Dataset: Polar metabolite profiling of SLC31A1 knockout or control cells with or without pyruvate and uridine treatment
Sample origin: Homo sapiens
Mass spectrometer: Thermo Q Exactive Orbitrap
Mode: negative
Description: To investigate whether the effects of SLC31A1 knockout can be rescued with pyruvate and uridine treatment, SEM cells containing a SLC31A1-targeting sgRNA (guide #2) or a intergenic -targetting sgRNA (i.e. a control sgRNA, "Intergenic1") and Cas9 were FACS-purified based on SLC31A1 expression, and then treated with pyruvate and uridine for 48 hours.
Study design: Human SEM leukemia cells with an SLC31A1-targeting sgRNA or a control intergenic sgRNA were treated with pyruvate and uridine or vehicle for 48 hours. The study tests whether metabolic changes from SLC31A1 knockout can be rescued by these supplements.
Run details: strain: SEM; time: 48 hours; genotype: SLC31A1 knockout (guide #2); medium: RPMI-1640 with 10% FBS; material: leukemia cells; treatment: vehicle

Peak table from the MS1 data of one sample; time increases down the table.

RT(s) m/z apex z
507 228.000 1.9e5 -
507 93.035 1.9e5 -
507 221.067 1.8e5 -
507 215.056 1.7e5 -
507 144.002 1.6e5 -
507 145.027 1.5e5 -
507 158.994 1.4e5 -
507 238.979 8.7e4 -
507 422.040 8.3e4 -
507 377.054 8.2e4 -
509 369.086 5.2e5 1
509 308.098 4.0e5 -
509 331.088 4.0e5 -
509 255.992 3.5e5 -
509 329.073 3.5e5 -
509 127.999 2.7e5 -
509 196.055 2.2e5 -
509 373.045 2.2e5 1
509 463.110 1.9e5 1
509 402.014 1.7e5 -
509 100.012 1.5e5 -
509 393.094 1.4e5 -
509 356.056 1.2e5 -
509 170.009 1.1e5 -
509 395.046 1.1e5 -
509 451.022 1.0e5 -
509 397.080 9.7e4 -
509 451.091 9.6e4 -
509 152.036 9.5e4 -
509 229.987 8.0e4 -
509 519.102 7.9e4 1
509 244.046 7.2e4 -
509 607.940 7.2e4 -
509 297.048 7.2e4 -
510 345.068 1.2e5 -
510 291.072 8.8e5 -
510 353.071 4.9e5 -
510 187.022 2.9e5 -
510 221.031 2.7e5 -
510 207.051 2.2e5 -
510 269.014 2.1e5 -
510 355.034 1.6e5 -
510 479.085 1.5e5 -
510 84.009 1.4e5 -
510 222.999 1.4e5 -
510 317.051 1.3e5 -
510 190.040 1.3e5 -
510 289.057 1.1e5 -
510 378.067 9.9e4 -
510 236.998 9.6e4 -
510 203.056 9.3e4 -
510 159.067 8.9e4 -
510 292.087 8.8e4 -
510 384.069 8.4e4 -
510 565.125 8.3e4 -
510 236.049 8.0e4 -
511 307.032 8.4e4 -
512 165.053 3.2e5 -
512 333.047 3.1e5 -
512 123.061 2.8e5 -
512 145.024 2.7e5 -
512 110.025 2.5e5 -
512 109.041 2.1e5 -
512 145.003 1.7e5 -
512 108.004 1.7e5 -
512 144.995 1.6e5 -
512 159.030 1.6e5 -
512 293.176 1.6e5 -
512 145.032 1.5e5 -
512 111.020 1.4e5 -
512 183.007 1.3e5 -
512 379.051 1.2e5 -
512 140.035 9.8e4 -
512 133.041 9.6e4 -
512 276.073 9.2e4 -
513 163.074 5.5e5 -
513 357.068 5.4e5 1
513 95.980 2.6e5 -
513 98.025 2.0e5 -
513 138.986 1.5e5 -
513 127.040 1.5e5 -
513 199.991 1.5e5 -
513 440.153 1.3e5 1
513 168.048 1.3e5 -
513 112.999 1.2e5 -
513 487.095 1.0e5 -
513 469.084 9.1e4 -
513 238.065 8.6e4 -
513 246.062 8.4e4 -
513 271.058 8.0e4 -
513 294.055 7.9e4 -
513 303.466 7.8e4 -
513 354.057 7.5e4 -
515 165.034 9.9e5 -
515 145.009 9.9e5 -
515 461.075 5.8e5 -
515 419.064 3.1e5 -
515 223.046 3.0e5 -
515 266.060 2.9e5 1
515 246.034 2.6e5 -
515 135.025 2.1e5 -
515 215.033 1.4e5 -
515 144.031 1.4e5 -
515 185.987 1.3e5 -
515 262.057 1.3e5 -
515 124.988 1.3e5 -
515 431.066 1.1e5 -
515 171.139 1.0e5 -
515 469.104 9.3e4 -
515 353.090 8.2e4 -
515 227.202 8.1e4 -
515 408.087 7.7e4 -
516 371.047 8.6e4 -
516 154.062 6.2e5 -
516 439.149 5.2e5 -
516 383.047 4.0e5 1
516 366.057 3.4e5 -
516 381.085 3.0e5 1
516 91.022 2.4e5 -
516 136.040 2.4e5 -
516 74.025 1.9e5 -
516 292.073 1.9e5 -
516 460.079 1.6e5 -
516 319.079 1.4e5 -
516 205.036 1.3e5 -
516 418.069 1.2e5 -
516 309.083 1.2e5 -
516 200.986 1.1e5 -
516 422.144 1.0e5 -
516 276.988 9.8e4 -
516 395.064 9.6e4 -
516 428.097 8.7e4 -
516 351.075 7.8e4 -
516 344.047 7.5e4 -
517 331.556 1.4e5 -
518 664.120 8.4e5 1
518 364.058 7.0e5 -
518 213.982 4.2e5 -
518 383.065 4.1e5 -
518 318.097 2.9e5 1
518 201.982 2.5e5 -
518 165.098 2.5e5 -
518 242.080 2.4e5 -
518 142.015 2.1e5 -
518 229.036 1.8e5 -
518 215.020 1.8e5 -
518 513.089 1.5e5 -
518 96.977 1.5e5 -
518 221.067 1.4e5 -
518 383.986 1.3e5 -
518 438.094 1.1e5 -
518 390.037 1.1e5 -
518 379.070 1.0e5 -
518 411.099 1.0e5 -
518 417.047 9.6e4 -
518 230.987 7.9e4 -
518 263.002 7.9e4 -
518 406.070 7.2e4 -
519 363.038 4.1e5 -
519 439.091 3.9e5 -
519 462.079 1.1e5 -
519 238.979 8.2e4 -
519 353.993 7.0e5 1
519 363.057 5.9e5 -
519 171.007 5.4e5 -
519 256.096 2.2e5 -
519 351.039 2.2e5 -
519 92.048 2.1e5 -
519 191.039 1.5e5 -
519 407.063 1.4e5 -
519 362.041 1.3e5 -
519 278.999 1.0e5 -
519 380.091 1.0e5 -
519 445.044 9.9e4 -
519 465.069 9.7e4 -
519 495.079 9.1e4 -
519 389.035 8.0e4 -
519 229.083 8.0e4 -
519 269.030 7.4e4 -
520 319.049 6.6e5 -
520 399.079 9.0e4 -
521 192.023 8.7e5 -
521 340.061 5.1e5 -
521 369.057 4.2e5 -
521 405.068 2.6e5 -
521 318.052 2.2e5 -
521 346.047 2.1e5 -
521 413.095 1.6e5 -
521 371.084 1.5e5 -
521 557.143 1.3e5 -
521 382.063 1.3e5 -
521 392.054 1.3e5 -
521 322.050 1.2e5 -
521 319.067 1.1e5 -
521 232.984 1.1e5 -
521 367.090 1.1e5 -
521 521.115 9.4e4 -
521 437.081 9.3e4 -
521 257.031 9.2e4 -
522 375.038 1.5e6 1
